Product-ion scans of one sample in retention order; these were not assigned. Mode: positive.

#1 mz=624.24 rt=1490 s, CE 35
- SMALL [0-15%]: 281.69; 374.40; 413.26; 462.00; 549.16; 605.09; 615.11; 621.98
- LARGE [50-100%]: 412.49; 492.67

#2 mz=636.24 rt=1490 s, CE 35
- SMALL [0-15%]: 185.98; 441.36; 504.40; 593.54
- MEDIUM [15-50%]: 231.72; 475.05; 579.45; 628.86
- LARGE [50-100%]: 425.59; 505.84

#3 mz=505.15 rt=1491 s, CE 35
- MEDIUM [15-50%]: 259.13; 261.02; 336.29; 469.41; 478.91; 486.42; 493.46
- LARGE [50-100%]: 373.96; 424.76; 487.30

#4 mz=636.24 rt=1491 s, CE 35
- SMALL [0-15%]: 293.72; 295.17; 387.35; 445.99; 619.10
- MEDIUM [15-50%]: 334.20; 424.17; 504.90; 620.44
- LARGE [50-100%]: 505.92

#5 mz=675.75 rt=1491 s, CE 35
- MEDIUM [15-50%]: 411.74; 445.36; 449.38; 486.57; 528.16; 609.63; 658.34
- LARGE [50-100%]: 544.19; 602.83; 657.42

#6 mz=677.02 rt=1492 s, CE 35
- MEDIUM [15-50%]: 497.24; 502.62; 548.28; 614.50
- LARGE [50-100%]: 377.16; 391.25; 491.20; 545.64; 596.89; 658.35

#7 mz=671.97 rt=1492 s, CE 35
- MEDIUM [15-50%]: 218.40; 443.32; 491.01
- LARGE [50-100%]: 226.47; 455.43; 542.22; 543.01; 556.32; 591.25; 653.01

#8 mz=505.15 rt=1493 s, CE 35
- MEDIUM [15-50%]: 229.18; 261.01; 371.38; 385.99; 432.51; 487.35
- LARGE [50-100%]: 293.91; 373.95; 424.04; 424.89

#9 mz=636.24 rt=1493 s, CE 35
- SMALL [0-15%]: 279.20; 294.04; 312.09; 391.25; 424.37; 441.41; 476.23; 618.64
- MEDIUM [15-50%]: 425.81
- LARGE [50-100%]: 505.86

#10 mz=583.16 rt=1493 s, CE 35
- SMALL [0-15%]: 338.96; 503.01
- MEDIUM [15-50%]: 210.06; 451.45; 502.38
- LARGE [50-100%]: 371.96

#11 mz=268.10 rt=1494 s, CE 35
- LARGE [50-100%]: 135.93; 136.88

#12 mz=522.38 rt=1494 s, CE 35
- MEDIUM [15-50%]: 247.16; 351.77; 371.99; 389.95; 424.33; 432.15; 503.88; 512.77
- LARGE [50-100%]: 390.85; 391.52

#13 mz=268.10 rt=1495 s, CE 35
- LARGE [50-100%]: 135.90; 136.90

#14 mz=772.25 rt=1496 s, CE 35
- MEDIUM [15-50%]: 530.03; 638.57; 691.99
- LARGE [50-100%]: 268.01; 545.12; 640.49

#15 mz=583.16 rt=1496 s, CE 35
- SMALL [0-15%]: 210.06; 268.26; 340.71; 451.58; 452.38; 502.14
- MEDIUM [15-50%]: 502.90
- LARGE [50-100%]: 371.94

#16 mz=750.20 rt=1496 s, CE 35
- MEDIUM [15-50%]: 344.32; 393.53; 418.81; 514.28; 653.33
- LARGE [50-100%]: 574.91; 600.51; 644.08; 706.15; 732.25

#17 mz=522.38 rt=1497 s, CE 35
- MEDIUM [15-50%]: 258.09; 379.38; 417.15; 483.97; 487.05; 490.83; 503.90; 513.17
- LARGE [50-100%]: 391.04; 510.59

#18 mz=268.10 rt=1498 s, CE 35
- LARGE [50-100%]: 135.94; 136.91

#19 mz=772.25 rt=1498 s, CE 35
- SMALL [0-15%]: 333.24; 571.23; 582.09; 594.64; 640.86
- LARGE [50-100%]: 268.12

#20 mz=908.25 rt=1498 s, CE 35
- MEDIUM [15-50%]: 267.95; 324.91
- LARGE [50-100%]: 827.70; 888.91

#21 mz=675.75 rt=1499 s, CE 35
- MEDIUM [15-50%]: 343.35; 356.22; 409.21; 473.23; 599.10; 640.42; 657.30; 658.27
- LARGE [50-100%]: 429.92; 544.01

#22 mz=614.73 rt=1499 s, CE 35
- MEDIUM [15-50%]: 438.55; 452.08; 480.58; 482.97; 566.22; 597.27
- LARGE [50-100%]: 356.07; 485.11; 486.17; 527.47

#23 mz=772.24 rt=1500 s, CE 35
- MEDIUM [15-50%]: 251.07; 278.93; 467.33; 472.30; 525.03; 540.43; 626.29; 728.49; 754.65
- LARGE [50-100%]: 267.98

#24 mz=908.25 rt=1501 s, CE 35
- SMALL [0-15%]: 495.53
- MEDIUM [15-50%]: 513.20; 545.28; 702.09; 776.28; 809.95
- LARGE [50-100%]: 268.06

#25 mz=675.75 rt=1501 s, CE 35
- SMALL [0-15%]: 544.05
- MEDIUM [15-50%]: 343.39; 473.16; 514.27; 526.13; 539.22; 595.13; 639.09
- LARGE [50-100%]: 542.40; 657.22

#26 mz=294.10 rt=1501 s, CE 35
- MEDIUM [15-50%]: 131.94
- LARGE [50-100%]: 276.11

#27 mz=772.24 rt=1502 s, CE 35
- MEDIUM [15-50%]: 459.03; 578.00; 610.89; 641.94; 692.71; 752.46
- LARGE [50-100%]: 268.28; 705.03; 734.99; 737.13

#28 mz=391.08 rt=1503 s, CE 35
- SMALL [0-15%]: 132.00; 228.91; 272.22; 355.36; 372.21
- MEDIUM [15-50%]: 166.92; 278.89; 294.03; 373.33
- LARGE [50-100%]: 148.89

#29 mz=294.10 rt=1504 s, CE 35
- SMALL [0-15%]: 249.01
- MEDIUM [15-50%]: 131.89
- LARGE [50-100%]: 276.13

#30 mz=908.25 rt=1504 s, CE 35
- LARGE [50-100%]: 268.27; 633.14; 651.75

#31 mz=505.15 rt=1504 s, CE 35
- MEDIUM [15-50%]: 180.96; 387.30; 468.47
- LARGE [50-100%]: 231.99; 312.13; 313.21; 348.93; 407.90; 417.26; 487.98

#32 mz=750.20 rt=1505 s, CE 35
- LARGE [50-100%]: 390.63; 394.03; 588.30; 625.28; 677.56; 705.49

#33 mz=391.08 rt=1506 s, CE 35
- SMALL [0-15%]: 259.95; 354.98; 372.19; 385.51
- MEDIUM [15-50%]: 166.95; 278.96; 373.09; 373.87
- LARGE [50-100%]: 148.88; 293.93

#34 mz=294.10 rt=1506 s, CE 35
- MEDIUM [15-50%]: 131.88
- LARGE [50-100%]: 276.09

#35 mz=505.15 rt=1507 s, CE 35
- MEDIUM [15-50%]: 374.99
- LARGE [50-100%]: 231.85; 308.17; 311.93; 374.19; 387.05; 408.08; 421.38; 425.79; 488.21

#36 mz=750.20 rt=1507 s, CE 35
- MEDIUM [15-50%]: 374.74; 577.25; 653.98
- LARGE [50-100%]: 490.08; 503.52; 525.74

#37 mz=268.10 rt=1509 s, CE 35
- LARGE [50-100%]: 135.87

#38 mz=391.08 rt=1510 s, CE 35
- SMALL [0-15%]: 132.06; 260.32; 278.41; 279.01; 372.57; 373.22
- MEDIUM [15-50%]: 166.92; 373.85
- LARGE [50-100%]: 148.89; 293.89

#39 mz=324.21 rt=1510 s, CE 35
- SMALL [0-15%]: 212.14
- LARGE [50-100%]: 268.15

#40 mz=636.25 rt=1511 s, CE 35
- MEDIUM [15-50%]: 508.37; 556.08; 572.09; 599.63; 626.66
- LARGE [50-100%]: 294.20; 346.43; 413.55; 504.91; 603.93

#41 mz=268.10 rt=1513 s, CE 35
- LARGE [50-100%]: 135.90

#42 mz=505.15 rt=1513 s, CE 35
- SMALL [0-15%]: 228.88; 453.10; 489.75; 495.37
- MEDIUM [15-50%]: 240.91; 374.07
- LARGE [50-100%]: 259.14; 277.10; 358.13; 487.04

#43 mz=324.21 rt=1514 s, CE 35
- SMALL [0-15%]: 212.07
- LARGE [50-100%]: 268.13

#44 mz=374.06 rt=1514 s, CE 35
- SMALL [0-15%]: 293.75; 367.81
- LARGE [50-100%]: 131.95

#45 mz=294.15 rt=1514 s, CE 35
- SMALL [0-15%]: 248.97
- LARGE [50-100%]: 131.94; 276.05

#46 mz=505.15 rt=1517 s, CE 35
- SMALL [0-15%]: 229.15; 308.35; 469.45; 495.80
- MEDIUM [15-50%]: 241.03; 358.19; 424.84; 487.23
- LARGE [50-100%]: 259.06; 277.06

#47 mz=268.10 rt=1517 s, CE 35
- LARGE [50-100%]: 135.91

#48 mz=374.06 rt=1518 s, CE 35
- SMALL [0-15%]: 294.00; 356.05; 362.74; 364.87; 367.84
- LARGE [50-100%]: 131.89

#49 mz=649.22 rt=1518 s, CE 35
- MEDIUM [15-50%]: 212.10; 307.05; 438.54; 462.98; 616.85; 640.27
- LARGE [50-100%]: 294.07; 322.78; 369.00; 630.74

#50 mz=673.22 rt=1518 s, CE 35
- MEDIUM [15-50%]: 264.25; 344.92; 383.03; 387.22; 430.94; 511.08; 574.83; 626.12
- LARGE [50-100%]: 309.14; 483.40

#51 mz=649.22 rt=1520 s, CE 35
- MEDIUM [15-50%]: 326.71; 338.27; 450.71; 526.01
- LARGE [50-100%]: 306.89; 325.12; 400.92; 462.08; 493.61; 602.95

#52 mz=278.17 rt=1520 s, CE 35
- SMALL [0-15%]: 115.97; 260.07; 261.09
- MEDIUM [15-50%]: 215.11
- LARGE [50-100%]: 232.96

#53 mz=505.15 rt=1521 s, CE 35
- SMALL [0-15%]: 461.18; 487.87
- MEDIUM [15-50%]: 308.37; 358.19; 386.27; 450.99; 495.78
- LARGE [50-100%]: 259.07; 276.99; 487.10

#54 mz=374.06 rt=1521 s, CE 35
- SMALL [0-15%]: 293.82; 355.92
- LARGE [50-100%]: 131.85

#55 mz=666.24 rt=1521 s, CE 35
- SMALL [0-15%]: 307.08; 343.24; 363.00; 488.67; 590.02; 602.32; 657.24
- MEDIUM [15-50%]: 516.72; 629.13
- LARGE [50-100%]: 648.79

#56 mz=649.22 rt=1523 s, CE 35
- MEDIUM [15-50%]: 210.96; 310.39; 496.49; 517.31; 523.59; 613.48
- LARGE [50-100%]: 212.88; 474.87; 585.29; 631.34

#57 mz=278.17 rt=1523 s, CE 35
- SMALL [0-15%]: 215.03; 236.14; 260.06; 261.05
- LARGE [50-100%]: 232.89

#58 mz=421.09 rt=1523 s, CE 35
- MEDIUM [15-50%]: 264.48; 284.39; 375.27
- LARGE [50-100%]: 300.10; 323.82; 399.48; 403.01; 408.38; 409.81; 412.26

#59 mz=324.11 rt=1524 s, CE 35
- SMALL [0-15%]: 211.98
- MEDIUM [15-50%]: 161.92
- LARGE [50-100%]: 268.11

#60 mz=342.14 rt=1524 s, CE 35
- SMALL [0-15%]: 227.08
- LARGE [50-100%]: 180.00

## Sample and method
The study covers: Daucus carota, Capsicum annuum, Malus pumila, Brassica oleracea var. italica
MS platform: LTQ-FT (Thermo Fisher Scientific)
Run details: isolate: KDRI2022_SE62_KP005; organism: Brassica rapa var. pekinensis; tissue: shoot
Dataset: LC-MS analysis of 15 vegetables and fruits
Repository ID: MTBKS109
